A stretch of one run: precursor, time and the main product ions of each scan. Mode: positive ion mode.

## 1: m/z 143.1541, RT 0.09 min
101.1032 (100%) 59.0603 (96%) 84.0783 (52%) 102.0871 (20%) 60.0463 (7%) 60.0788 (4%)

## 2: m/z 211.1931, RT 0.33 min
88.1088 (100%) 98.9808 (7%) 169.0911 (3%) 88.0727 (2%) 127.0576 (2%) 102.1234 (2%)

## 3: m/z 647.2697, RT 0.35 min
629.2252 (100%) 615.2429 (98%) 315.1333 (94%) 529.2076 (45%) 443.1441 (29%) 587.2090 (27%) 341.1121 (20%) 630.2152 (20%) 347.1606 (19%) 315.0984 (19%) 425.1328 (19%) 331.1284 (17%) 333.1077 (15%) 299.1028 (15%) 547.2148 (14%) 511.1981 (14%) 289.1176 (14%) 530.1946 (14%)

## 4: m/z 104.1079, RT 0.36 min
104.1046 (100%) 60.0807 (25%) 58.0649 (18%) 59.0730 (2%) 57.8884 (1%)

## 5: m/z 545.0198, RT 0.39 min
545.0145 (100%) 299.0081 (73%) 463.0143 (34%) 135.0041 (26%) 365.1041 (14%) 381.1714 (10%) 218.9764 (9%) 186.9966 (9%) 292.9095 (8%) 509.2031 (7%) 484.8907 (7%) 150.9770 (6%) 365.1346 (6%) 484.9669 (6%) 463.1195 (6%) 319.0815 (6%) 381.0740 (5%) 299.1040 (4%)

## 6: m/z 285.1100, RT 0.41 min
285.1093 (100%) 202.9681 (16%) 120.9655 (12%) 104.9930 (1%) 203.0627 (1%) 203.0016 (1%) 186.9936 (1%) 268.1821 (1%) 267.2055 (1%) 267.1896 (1%) 226.0823 (1%) 243.1055 (1%) 267.1338 (1%)

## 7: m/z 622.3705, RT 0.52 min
622.3746 (100%) 219.1735 (63%) 387.1831 (12%) 404.2018 (2%) 208.1340 (2%) 620.3947 (2%) 105.0701 (2%) 203.1422 (2%) 267.1154 (1%) 415.2127 (1%)

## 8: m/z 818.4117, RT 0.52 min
415.2125 (100%) 432.2389 (48%) 387.1812 (28%) 818.4109 (27%) 404.2079 (16%) 119.0856 (11%) 281.1382 (6%) 135.0806 (3%)

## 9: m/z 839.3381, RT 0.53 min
453.1683 (100%) 425.1367 (29%) 839.3427 (15%) 437.1945 (3%)

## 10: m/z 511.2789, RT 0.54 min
511.2857 (100%) 97.0766 (50%) 453.1603 (31%) 125.1065 (3%) 415.2125 (3%) 494.3276 (2%) 255.1522 (2%)

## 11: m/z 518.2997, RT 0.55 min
477.1312 (100%) 102.1285 (15%) 103.1319 (7%) 415.2094 (6%) 343.0653 (5%) 119.0861 (5%) 104.1069 (4%) 419.2186 (4%) 101.1143 (3%) 103.0859 (3%) 100.1133 (2%) 465.3596 (2%) 104.0691 (2%) 418.2233 (2%)

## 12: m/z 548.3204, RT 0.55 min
548.3225 (100%) 512.1967 (22%) 530.2164 (13%) 530.1965 (12%) 530.3155 (11%) 415.2102 (11%) 116.1060 (8%) 134.1196 (7%) 495.3380 (6%) 134.0742 (5%) 119.0830 (5%) 531.1326 (5%) 513.3501 (5%) 87.0819 (5%) 58.0696 (4%) 513.3671 (4%) 449.1123 (3%) 437.1863 (3%)

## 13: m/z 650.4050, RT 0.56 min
650.4048 (100%) 219.1743 (66%) 415.2130 (18%) 119.0850 (5%) 432.2388 (3%) 203.1443 (2%) 281.1350 (1%) 135.0776 (1%)

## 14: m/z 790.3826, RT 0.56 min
387.1805 (100%) 404.2057 (53%) 790.3773 (17%) 415.2076 (16%) 432.2334 (10%) 437.1960 (9%) 267.1211 (8%) 105.0699 (8%) 438.1983 (5%) 376.2662 (4%) 375.1728 (4%) 375.2644 (4%) 369.1697 (4%) 121.0649 (4%) 434.2440 (2%) 376.2151 (2%) 119.0845 (2%) 454.1573 (2%)

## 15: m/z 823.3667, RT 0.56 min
437.1926 (100%) 823.3643 (27%) 409.1613 (22%)

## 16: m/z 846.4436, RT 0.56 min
415.2099 (100%) 432.2366 (51%) 846.4379 (17%) 281.1383 (15%) 119.0856 (15%) 135.0807 (7%) 397.2017 (5%) 295.1176 (5%)

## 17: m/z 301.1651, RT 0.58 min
180.9776 (100%) 113.0588 (71%) 244.9971 (32%) 266.2211 (32%) 55.0224 (26%) 214.1610 (26%) 188.9964 (23%) 248.2135 (15%) 255.1092 (14%) 126.1055 (13%) 283.1015 (13%) 157.0989 (12%) 107.0863 (12%) 240.9861 (12%) 241.0401 (12%) 214.1374 (11%) 284.1985 (10%) 284.2366 (10%)

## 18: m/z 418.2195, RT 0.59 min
418.2183 (100%) 119.0858 (41%) 120.0891 (35%) 121.0918 (10%) 401.2036 (6%) 135.0821 (4%) 136.0823 (2%) 283.1425 (2%) 401.1553 (2%) 122.0963 (2%) 119.0505 (2%) 298.1223 (2%) 383.2191 (2%) 383.2659 (2%) 345.1465 (2%) 137.0881 (2%) 117.0536 (1%) 118.0721 (1%)

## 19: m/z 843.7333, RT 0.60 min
415.2094 (100%) 416.2156 (66%) 432.2411 (49%) 412.3060 (48%) 453.1700 (38%) 437.1960 (37%) 826.4876 (34%) 433.2412 (31%) 429.2897 (31%) 119.0845 (28%) 826.5464 (25%) 455.1569 (25%) 428.2964 (24%) 429.2302 (18%) 281.1351 (15%) 456.1692 (13%) 429.3457 (12%) 429.3157 (10%)

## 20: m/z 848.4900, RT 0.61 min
416.2158 (100%) 415.2120 (70%) 417.2189 (68%) 433.2425 (46%) 434.2454 (34%) 432.2386 (33%) 119.0857 (16%) 120.0891 (7%) 281.1384 (7%) 282.1419 (5%) 135.0802 (4%)

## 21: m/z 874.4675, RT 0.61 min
460.2695 (100%) 415.2106 (31%) 443.2049 (14%) 432.2356 (6%) 119.0851 (5%) 281.1371 (2%)

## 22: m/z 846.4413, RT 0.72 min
415.2105 (100%) 432.2373 (37%) 846.4406 (13%) 281.1387 (13%) 119.0856 (12%) 135.0805 (5%) 397.2017 (4%) 295.1183 (4%)

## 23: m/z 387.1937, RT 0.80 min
387.1933 (100%) 331.1310 (81%) 370.1850 (80%) 314.1244 (45%) 175.0161 (28%) 313.1181 (12%) 275.0666 (8%) 231.0790 (4%) 257.0581 (4%) 83.0499 (4%) 133.0650 (3%) 258.0613 (3%) 227.0484 (3%) 369.1791 (2%) 105.0697 (2%) 173.1305 (2%) 228.0536 (2%) 285.1619 (2%)

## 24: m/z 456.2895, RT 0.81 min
88.1133 (100%) 439.3272 (51%) 421.3287 (32%) 403.3155 (31%) 88.0779 (20%) 375.3283 (17%) 385.3018 (17%) 59.0633 (15%) 327.1967 (6%) 439.2344 (6%) 156.1368 (5%) 397.1942 (5%) 305.2443 (5%) 251.2000 (4%) 119.0841 (4%) 357.3148 (4%) 133.0854 (4%) 289.2092 (4%)

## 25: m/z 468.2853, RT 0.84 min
468.2893 (100%) 100.1130 (20%) 184.0732 (16%) 415.3162 (3%) 433.3346 (3%) 451.3723 (3%) 451.1476 (2%) 83.0878 (2%) 283.1739 (2%) 451.1700 (2%) 451.3329 (2%) 133.0872 (1%) 125.0026 (1%) 55.0557 (1%) 239.1433 (1%) 387.3290 (1%) 395.1028 (1%) 450.3643 (1%)

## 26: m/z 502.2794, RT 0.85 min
88.1136 (100%) 415.2127 (59%) 119.0867 (25%) 88.0767 (8%) 135.0806 (7%) 457.2608 (6%) 281.1391 (6%) 439.2488 (3%) 263.1299 (3%) 161.1340 (3%) 467.3753 (3%) 261.1157 (3%) 485.3886 (3%) 281.2463 (2%)

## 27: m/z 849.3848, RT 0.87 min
435.1774 (100%) 437.1953 (98%) 849.3821 (59%) 417.2172 (18%) 416.2170 (17%) 418.2209 (11%) 415.2128 (8%) 434.2417 (6%) 433.2444 (5%) 435.2446 (4%) 119.0861 (3%) 432.2346 (2%)

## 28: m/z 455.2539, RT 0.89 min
455.2535 (100%) 59.0628 (18%) 438.2331 (8%) 119.0849 (4%) 438.3561 (3%) 120.0906 (2%) 420.3319 (1%) 240.1490 (1%) 133.0666 (1%) 335.1844 (1%) 437.3394 (1%) 337.2137 (1%) 304.1682 (1%)

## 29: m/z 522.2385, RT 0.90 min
449.1492 (100%) 393.0865 (41%) 522.2393 (18%) 337.0242 (11%) 505.2163 (10%) 260.9916 (6%) 437.1938 (3%) 466.1762 (2%)

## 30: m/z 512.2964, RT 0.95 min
512.3005 (100%) 413.1991 (27%) 327.2023 (22%) 100.1130 (20%) 477.3821 (17%) 239.1454 (8%) 495.2659 (8%) 283.1740 (8%) 452.1682 (8%) 495.3922 (7%) 116.1028 (6%) 495.2253 (6%) 413.2263 (5%) 133.0888 (5%) 200.2414 (5%) 98.0995 (5%) 135.0875 (5%) 133.0628 (5%)

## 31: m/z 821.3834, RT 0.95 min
407.1829 (100%) 437.1938 (84%) 821.3879 (41%) 479.2426 (7%)

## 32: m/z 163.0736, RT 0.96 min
105.0343 (100%) 163.0757 (97%) 77.0407 (43%) 103.0952 (9%) 145.0641 (7%) 79.0545 (7%) 102.0952 (6%) 133.0652 (5%) 147.0812 (5%) 60.0477 (5%) 102.9696 (5%) 130.0667 (4%) 62.9298 (3%) 102.9648 (3%) 58.9834 (2%) 103.9554 (2%)

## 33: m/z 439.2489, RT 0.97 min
119.0853 (100%) 439.2506 (77%) 261.1126 (46%) 263.1272 (14%) 133.0644 (13%) 305.1787 (9%) 421.3324 (9%) 375.3394 (8%) 111.0464 (6%) 403.3148 (6%) 83.0466 (5%) 88.1140 (3%) 177.1298 (3%) 100.1115 (3%) 338.2084 (3%) 97.0751 (3%) 421.2803 (3%) 385.3038 (2%)

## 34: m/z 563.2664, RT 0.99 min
563.2714 (100%) 503.3116 (17%) 59.0627 (7%) 459.1743 (5%) 476.2758 (3%) 503.2250 (3%) 503.2007 (2%) 505.3144 (2%) 481.2572 (1%) 88.1114 (1%) 317.1820 (1%) 485.3063 (1%) 545.3641 (1%) 503.1831 (1%) 421.0993 (1%) 100.1143 (1%) 399.1918 (1%) 483.4053 (1%)

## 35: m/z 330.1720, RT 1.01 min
149.0236 (100%) 91.0556 (64%) 313.1440 (53%) 205.0862 (33%) 239.0706 (5%) 289.1549 (5%) 330.1707 (3%)

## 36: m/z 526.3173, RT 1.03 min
526.3199 (100%) 100.1123 (19%) 491.3810 (17%) 468.3113 (17%) 509.3742 (16%) 427.2138 (14%) 473.3633 (14%) 509.3949 (10%) 249.1834 (7%) 119.0838 (7%) 267.1974 (6%) 133.0858 (6%) 83.0868 (5%) 365.1550 (5%) 111.0936 (4%) 341.1916 (4%) 127.0725 (3%) 427.1975 (3%)

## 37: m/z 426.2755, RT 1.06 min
426.2761 (100%) 88.1133 (39%) 100.1121 (18%) 313.1409 (10%) 119.0870 (6%) 408.2555 (6%) 114.0927 (6%) 310.0773 (5%) 409.2043 (5%) 88.0727 (4%) 409.3293 (3%) 295.2337 (2%) 283.1702 (2%) 409.2850 (2%) 391.2886 (2%) 55.0586 (2%) 133.0636 (1%) 83.0819 (1%)

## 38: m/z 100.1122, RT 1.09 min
55.0574 (100%) 83.0875 (72%) 100.1141 (67%) 53.0424 (4%)

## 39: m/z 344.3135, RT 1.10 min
327.0776 (100%) 344.3185 (20%) 327.0096 (14%) 250.9989 (11%) 98.9862 (9%) 174.9943 (8%) 327.1988 (6%) 309.2180 (6%) 251.0511 (6%) 295.2308 (6%) 88.1147 (5%) 159.1184 (4%) 291.2149 (4%) 327.2628 (4%) 157.1021 (4%) 327.2348 (4%) 152.0613 (3%) 215.0342 (3%)

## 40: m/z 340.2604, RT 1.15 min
74.0981 (100%) 340.2612 (100%) 323.2575 (20%) 305.2456 (16%) 284.1263 (14%) 267.1742 (10%) 323.1905 (10%) 159.0046 (9%) 228.0476 (9%) 206.0874 (8%) 155.0421 (8%) 100.1133 (7%) 133.0643 (6%) 98.9844 (6%) 322.1852 (6%) 102.1288 (5%) 173.0985 (5%) 267.1142 (5%)

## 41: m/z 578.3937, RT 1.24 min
520.3392 (100%) 184.0723 (14%) 578.3907 (14%) 502.3286 (6%) 104.1074 (2%)

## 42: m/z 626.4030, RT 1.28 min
626.4043 (100%) 568.3383 (39%) 113.0968 (20%) 527.3005 (7%) 514.3203 (4%) 184.0740 (3%) 461.2031 (3%) 100.1144 (2%) 550.3395 (2%) 591.4643 (2%) 566.3193 (1%) 564.3074 (1%) 104.1097 (1%) 415.2130 (1%) 555.4429 (1%) 95.0876 (1%) 543.3536 (1%)

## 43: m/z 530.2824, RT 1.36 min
530.2861 (100%) 389.2691 (30%) 100.1133 (19%) 431.1750 (4%) 518.3220 (4%) 471.2443 (3%) 281.2463 (3%) 520.3442 (2%) 88.1136 (2%) 269.2263 (2%) 483.2522 (2%) 103.0393 (2%) 513.4181 (2%) 203.1794 (2%) 119.0846 (1%) 479.1801 (1%) 83.0889 (1%) 263.2314 (1%)

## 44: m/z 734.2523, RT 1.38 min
616.1768 (100%) 674.2288 (23%) 734.2547 (10%) 549.3416 (3%) 638.1572 (2%)

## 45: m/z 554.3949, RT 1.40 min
496.3402 (100%) 184.0732 (43%) 554.3937 (20%) 413.2695 (4%) 478.3302 (4%) 519.4030 (2%)

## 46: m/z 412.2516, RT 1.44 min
412.2515 (100%) 100.1135 (72%) 395.3223 (15%) 377.3010 (11%) 83.0853 (11%) 395.1884 (10%) 88.1138 (7%) 359.2900 (7%) 59.0640 (6%) 311.2309 (6%) 251.1863 (5%) 325.2809 (5%) 382.2493 (5%) 101.1045 (4%) 265.0563 (4%) 187.0830 (4%) 311.2452 (4%) 352.2667 (4%)

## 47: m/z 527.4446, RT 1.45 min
527.4429 (100%) 59.0634 (19%) 113.0964 (8%) 468.2845 (8%) 184.0719 (6%) 219.1761 (5%) 510.3234 (5%) 104.1075 (4%) 502.3240 (4%) 469.1553 (3%) 510.4066 (2%) 478.3387 (2%) 455.1842 (2%) 431.1874 (2%) 426.1612 (2%) 498.2750 (2%) 467.2646 (2%) 467.2981 (2%)

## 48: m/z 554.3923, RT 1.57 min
496.3397 (100%) 184.0732 (14%) 554.3932 (13%) 478.3286 (8%) 104.1081 (3%)

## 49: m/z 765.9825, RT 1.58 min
518.3223 (100%) 765.9843 (24%) 459.2469 (22%) 519.3262 (5%) 104.1074 (2%)

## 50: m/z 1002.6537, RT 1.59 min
1002.6562 (100%) 991.6738 (31%) 496.3392 (9%) 518.3229 (7%) 992.6734 (4%) 459.2457 (1%) 754.9939 (1%) 478.3284 (1%) 534.2958 (1%) 510.3579 (1%) 519.3220 (1%) 104.1087 (1%)

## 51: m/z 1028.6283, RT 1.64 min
496.3391 (100%) 518.3217 (20%) 1017.6739 (9%) 522.3431 (6%) 519.3271 (5%) 1015.6701 (5%) 544.3282 (5%) 478.3277 (4%) 545.3477 (4%) 497.3432 (3%) 991.6729 (3%) 1014.6326 (3%) 459.2442 (3%) 1016.6590 (3%) 184.0728 (2%) 1014.6688 (2%) 520.3295 (2%)

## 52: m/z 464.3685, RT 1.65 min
223.1693 (100%) 447.3490 (89%) 464.3718 (79%) 429.3372 (43%) 411.3268 (34%) 205.1586 (23%) 163.1484 (21%) 401.3416 (16%) 187.1480 (13%) 149.0950 (8%) 135.0792 (7%) 447.1902 (7%) 393.3206 (7%) 167.1074 (6%) 447.2100 (5%) 161.1342 (5%) 131.0865 (4%) 301.2390 (4%)

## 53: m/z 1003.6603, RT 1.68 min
1003.6583 (100%) 519.3305 (14%) 523.3528 (12%) 518.3169 (12%) 544.3332 (9%) 616.1831 (9%) 519.3159 (7%) 518.3362 (6%) 533.3265 (5%) 496.3321 (4%) 617.1682 (4%) 943.4589 (4%) 522.3431 (4%) 534.2787 (3%) 522.3627 (3%) 546.3550 (3%) 545.3439 (3%) 104.1100 (3%)

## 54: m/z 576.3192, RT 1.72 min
477.2151 (100%) 576.3204 (99%) 435.1692 (92%) 229.0025 (32%) 520.3394 (17%) 100.1128 (11%) 379.1097 (11%) 183.0414 (11%) 559.2963 (7%) 184.0735 (5%) 165.0310 (3%) 417.1575 (3%) 558.4728 (2%) 502.3311 (2%)

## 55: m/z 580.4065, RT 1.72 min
522.3555 (100%) 580.4071 (16%) 184.0734 (11%) 504.3455 (7%) 104.1084 (2%)

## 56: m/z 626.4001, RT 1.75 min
626.4030 (100%) 544.3389 (63%) 113.0963 (47%) 485.2617 (22%) 463.2199 (17%) 514.3131 (14%) 566.3209 (7%) 100.1123 (7%) 527.3010 (6%) 609.4751 (4%) 591.4631 (4%) 212.1995 (3%) 95.0855 (3%) 104.1068 (3%) 609.2359 (3%) 523.2322 (2%) 415.2132 (2%) 203.0042 (2%)

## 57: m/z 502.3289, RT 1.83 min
443.2541 (100%) 459.2466 (67%) 441.2384 (15%) 339.2919 (10%) 104.1076 (9%) 485.2971 (7%) 415.2135 (6%) 379.2830 (5%) 88.1146 (4%) 461.2343 (4%) 485.3380 (3%) 405.3578 (3%) 100.1140 (3%) 88.0786 (3%) 194.9993 (3%)

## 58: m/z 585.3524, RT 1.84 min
585.3549 (100%) 361.2327 (35%) 550.4494 (17%) 486.2899 (15%) 59.0638 (14%) 171.1458 (13%) 343.1932 (10%) 113.0988 (10%) 532.4344 (9%) 567.4179 (8%) 473.2640 (8%) 525.2672 (6%) 100.1070 (4%) 280.2383 (3%) 269.1416 (3%) 568.4627 (3%) 568.4808 (2%) 567.4549 (2%)

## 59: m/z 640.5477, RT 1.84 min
640.5464 (100%) 100.1131 (17%) 577.4810 (5%) 580.3939 (2%) 127.1104 (1%) 281.2491 (1%) 317.2611 (1%) 83.0866 (1%) 580.3475 (1%) 587.4702 (1%) 559.4729 (1%) 622.4538 (1%) 185.0698 (1%) 541.4403 (1%) 595.4695 (1%) 299.2552 (1%) 88.1138 (1%) 184.0705 (1%)

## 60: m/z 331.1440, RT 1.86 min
235.1464 (100%) 220.1224 (72%) 331.1454 (19%) 205.0978 (7%) 313.1375 (7%) 281.1133 (4%) 149.0229 (4%) 314.1540 (4%) 223.1475 (3%) 92.0606 (3%) 91.0558 (3%) 314.1339 (3%) 150.0255 (3%) 176.9824 (3%) 222.1450 (2%)

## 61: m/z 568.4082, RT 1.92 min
510.3539 (100%) 568.4081 (15%) 184.0727 (12%) 492.3434 (8%) 104.1078 (2%)

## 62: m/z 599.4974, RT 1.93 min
512.3595 (100%) 319.1935 (95%) 219.1756 (57%) 526.2909 (49%) 470.2281 (35%) 59.0628 (25%) 510.3562 (23%) 511.3684 (21%) 511.3504 (16%) 184.0749 (15%) 179.1066 (13%) 185.0784 (12%) 470.2469 (11%) 582.3518 (10%) 564.4799 (10%) 163.1075 (8%) 364.1917 (8%) 581.3717 (7%)

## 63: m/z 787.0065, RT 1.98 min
532.3361 (100%) 473.2626 (23%) 787.0084 (18%) 533.3410 (3%) 104.1074 (2%)

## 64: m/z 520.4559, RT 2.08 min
520.4573 (100%) 503.2563 (71%) 447.1936 (26%) 100.1133 (17%) 313.1200 (14%) 184.0716 (3%) 369.1843 (3%) 171.1155 (3%) 283.1109 (2%) 257.0565 (2%) 239.1528 (2%) 421.3514 (2%) 227.0454 (2%)

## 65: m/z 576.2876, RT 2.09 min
531.2737 (100%) 119.0860 (41%) 88.1133 (30%) 397.2010 (18%) 263.1275 (17%) 133.0646 (10%) 411.1799 (9%) 433.1518 (6%) 307.1173 (6%) 235.1478 (3%) 243.1015 (2%)

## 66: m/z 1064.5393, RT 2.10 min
576.3250 (100%) 1064.5350 (15%) 531.2742 (11%) 88.1124 (3%)

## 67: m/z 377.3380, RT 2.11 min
321.0302 (100%) 256.9632 (60%) 195.1226 (46%) 147.0205 (46%) 223.0505 (15%) 89.0609 (14%) 175.0177 (12%) 133.0861 (11%) 129.0114 (9%) 241.0638 (7%) 205.0372 (5%) 117.0103 (5%) 214.9522 (4%) 165.0305 (4%) 239.0412 (4%) 151.0949 (4%) 83.0493 (3%) 317.0276 (3%)

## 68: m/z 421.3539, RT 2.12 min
421.3477 (100%) 239.1490 (76%) 133.0851 (23%) 361.2158 (18%) 88.1120 (14%) 403.3231 (10%) 89.0614 (9%) 379.2331 (8%) 338.2008 (7%) 151.0942 (6%) 338.1567 (6%) 338.2242 (6%) 403.2687 (5%) 403.3424 (5%) 386.3478 (5%) 177.1052 (4%) 276.1337 (4%) 256.9922 (4%)

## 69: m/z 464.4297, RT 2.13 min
464.4297 (100%) 88.1130 (70%) 171.1383 (42%) 292.3004 (39%) 310.3129 (21%) 446.3054 (19%) 411.3239 (9%) 447.3376 (9%) 429.3337 (7%) 446.2823 (6%) 390.2747 (6%) 401.3420 (5%) 88.0775 (4%) 173.0188 (3%) 223.1756 (3%) 429.3507 (3%) 155.0077 (3%) 142.0286 (2%)

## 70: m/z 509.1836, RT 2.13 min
509.1837 (100%) 453.1218 (13%) 492.2242 (13%) 223.0508 (4%) 380.1010 (4%) 379.0975 (4%) 335.1814 (3%) 321.0292 (3%) 435.1530 (3%) 436.1576 (3%) 397.0651 (2%) 271.2029 (2%) 104.1096 (2%) 324.0482 (2%) 88.1134 (2%) 279.1129 (1%) 184.0692 (1%) 89.1161 (1%)

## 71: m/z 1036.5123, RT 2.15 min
531.2742 (100%) 548.2999 (41%) 1036.5090 (37%) 397.2006 (6%) 119.0847 (4%) 411.1791 (3%) 307.1194 (2%)

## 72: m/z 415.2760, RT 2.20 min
295.1935 (100%) 355.2134 (18%) 415.2811 (11%) 355.2510 (4%) 119.0853 (3%) 313.2049 (2%)

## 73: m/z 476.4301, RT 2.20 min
476.4289 (100%) 296.1964 (75%) 295.1938 (36%) 100.1123 (23%) 356.2198 (21%) 356.2561 (9%) 355.2155 (8%) 416.2732 (3%) 416.3173 (2%) 393.2299 (2%) 459.2764 (2%)

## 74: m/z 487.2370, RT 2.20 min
487.2342 (100%) 235.1085 (19%) 281.0704 (16%) 217.0979 (10%) 446.1174 (4%) 151.0501 (3%) 430.0882 (2%) 431.1676 (2%) 197.0128 (1%) 444.2489 (1%) 446.1390 (1%) 146.9816 (1%) 69.0740 (1%) 341.3132 (1%) 443.3093 (1%) 149.0288 (1%) 133.0412 (1%) 429.0883 (1%)

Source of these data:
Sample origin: Homo sapiens
Run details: material: plasma; clinical group: healthy control; method: reversed-phase LC-MS, positive mode, QTOF; treatment: peak exercise
Study: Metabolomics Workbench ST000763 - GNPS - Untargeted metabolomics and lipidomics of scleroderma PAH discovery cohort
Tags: Metabolomics Workbench, ST000763, MS analysis
